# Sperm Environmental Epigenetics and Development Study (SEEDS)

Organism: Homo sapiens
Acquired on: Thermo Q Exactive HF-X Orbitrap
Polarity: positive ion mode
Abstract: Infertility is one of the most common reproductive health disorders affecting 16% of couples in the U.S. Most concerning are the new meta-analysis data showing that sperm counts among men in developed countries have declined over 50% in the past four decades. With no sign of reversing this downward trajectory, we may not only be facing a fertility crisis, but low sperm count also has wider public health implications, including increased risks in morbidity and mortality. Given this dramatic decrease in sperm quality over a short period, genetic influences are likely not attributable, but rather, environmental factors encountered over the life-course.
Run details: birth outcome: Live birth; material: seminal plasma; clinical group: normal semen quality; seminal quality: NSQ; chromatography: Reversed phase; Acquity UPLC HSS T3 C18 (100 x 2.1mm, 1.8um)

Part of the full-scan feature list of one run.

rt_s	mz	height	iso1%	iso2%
3	150.9690	1.5e7	-	-
3	90.0915	6.0e6	-	-
3	84.0445	3.3e6	-	-
3	191.9721	2.4e6	-	-
3	85.0285	2.0e6	-	-
3	102.0914	1.8e6	-	-
3	102.0551	1.8e6	-	-
3	90.0551	1.2e6	-	-
3	139.9768	1.0e6	-	-
5	149.9613	1.6e7	-	-
5	99.0805	5.3e6	-	-
5	87.0805	4.3e6	-	-
5	172.9926	4.0e6	-	-
5	83.0216	3.3e6	-	-
5	101.0962	2.8e6	-	-
5	225.0430	1.6e6	-	-
5	103.0391	1.4e6	-	-
5	99.0441	1.0e6	-	-
7	213.9227	1.9e6	-	-
7	89.0598	9.1e5	-	-
8	136.9533	2.1e7	2	9
8	120.9810	1.6e7	-	-
8	164.9482	3.8e6	-	-
8	153.9561	3.0e6	-	-
8	97.0077	1.4e6	-	-
8	104.0707	9.3e5	-	-
8	97.0398	9.1e5	-	-
10	163.9404	1.9e6	-	-
10	158.9769	9.2e5	-	-
11	118.1227	1.9e7	-	-
13	120.9810	1.4e7	-	-
14	104.1071	1.6e7	-	-
14	90.9478	6.7e6	-	-
14	172.9925	3.6e6	-	-
14	99.0418	9.9e5	-	-
16	150.9690	1.4e7	-	-
16	297.0824	5.5e6	-	-
16	227.9384	2.3e6	-	-
16	81.0700	1.7e6	-	-
19	105.1105	9.3e5	-	-
20	86.0965	2.5e6	5	-
20	126.0551	1.1e6	-	-
22	102.9703	2.3e7	-	-
22	136.9533	1.9e7	-	-
22	163.9767	1.3e7	-	-
22	84.9598	1.1e7	-	-
22	91.0391	8.6e6	-	-
22	167.9717	5.7e6	-	-
22	164.9846	2.9e6	-	-
22	161.0122	2.3e6	-	-
22	111.0234	1.9e6	-	-
22	187.0082	1.6e6	-	-
22	90.9767	1.4e6	-	-
22	178.9639	1.3e6	-	-
25	72.0809	6.3e6	-	-
27	183.1417	9.5e6	21	-
27	110.0965	2.0e6	-	-
28	79.5863	1.9e7	-	-
28	259.2492	1.6e7	17	-
28	141.1387	1.2e7	-	-
28	71.5747	1.2e7	-	-
28	287.1754	1.1e7	-	-
28	174.1364	9.9e6	-	-
28	186.1966	8.9e6	17	-
28	70.0652	5.8e6	-	-
28	98.0965	3.2e6	-	-
28	103.1154	2.8e6	-	-
28	130.1358	2.1e6	-	-
28	168.1364	2.1e6	-	-
28	119.0171	2.0e6	-	-
28	365.2758	1.9e6	-	-
28	158.1653	1.8e6	-	-
28	185.1649	1.7e6	-	-
28	241.2387	1.0e6	-	-
28	172.1809	1.0e6	-	-
29	134.0704	2.4e7	-	-
29	265.1364	2.0e7	-	-
29	72.0809	1.3e7	-	-
29	271.1978	9.1e6	-	-
29	269.1322	8.0e6	-	-
29	121.6151	3.0e6	-	-
29	154.6260	1.4e6	-	-
30	142.5896	1.6e7	-	-
30	130.1284	1.6e7	-	-
30	161.0122	1.5e7	-	-
30	267.1333	1.3e7	-	-
30	328.8979	1.0e7	-	-
30	214.9887	7.4e6	-	-
30	156.9287	5.2e6	-	-
30	368.8420	4.2e6	-	-
30	326.8664	4.1e6	-	-
30	298.8719	4.1e6	-	-
30	284.9254	4.0e6	-	-
30	286.9586	3.7e6	-	-
30	152.9688	3.5e6	-	-
30	134.9582	3.3e6	-	-
30	166.6366	3.3e6	-	-
30	398.9059	3.0e6	-	-
30	469.0619	3.0e6	-	-
30	340.8471	2.7e6	-	-
